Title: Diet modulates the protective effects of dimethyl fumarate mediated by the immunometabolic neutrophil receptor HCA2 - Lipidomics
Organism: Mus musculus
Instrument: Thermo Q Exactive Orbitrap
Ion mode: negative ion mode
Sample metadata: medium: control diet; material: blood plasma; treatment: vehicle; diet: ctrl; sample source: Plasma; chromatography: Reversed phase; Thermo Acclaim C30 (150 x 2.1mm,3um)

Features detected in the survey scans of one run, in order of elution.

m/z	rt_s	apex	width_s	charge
1075.655	894	3.1e5	20	-
1010.638	894	2.5e5	20	1
2432.545	894	2.4e5	12	-
808.618	894	2.1e5	23	1
985.625	894	1.7e5	32	-
1543.250	894	1.7e5	12	-
865.641	894	1.3e5	18	-
1037.678	894	1.3e5	20	-
1866.290	894	1.1e5	18	-
405.189	894	1.1e5	23	-
1198.616	898	5.1e5	26	-
1266.602	898	3.0e5	23	1
1143.640	898	2.2e5	29	-
1334.591	898	1.9e5	26	-
1008.667	898	1.8e5	20	-
1466.912	898	1.6e5	12	-
1207.569	898	1.1e5	18	-
788.620	898	9.7e4	26	-
928.627	901	2.7e5	19	1
624.595	901	2.3e5	11	-
992.713	901	1.7e5	11	-
800.616	901	1.4e5	30	-
655.564	901	1.1e5	11	-
971.602	901	1.1e5	21	-
934.656	901	9.4e4	18	-
1064.601	901	5.8e4	25	-
1644.338	903	6.1e5	11	1
902.611	903	4.5e5	19	1
1712.325	903	4.3e5	15	1
1780.309	903	3.9e5	15	1
592.568	903	3.8e5	11	1
1279.826	903	3.7e5	11	1
774.602	903	3.4e5	19	1
863.687	903	3.2e5	15	1
1848.297	903	3.0e5	15	1
769.624	903	2.7e5	12	-
1916.285	903	2.2e5	11	1
822.636	903	1.6e5	12	1
1052.612	903	1.6e5	32	-
1984.275	903	1.4e5	25	1
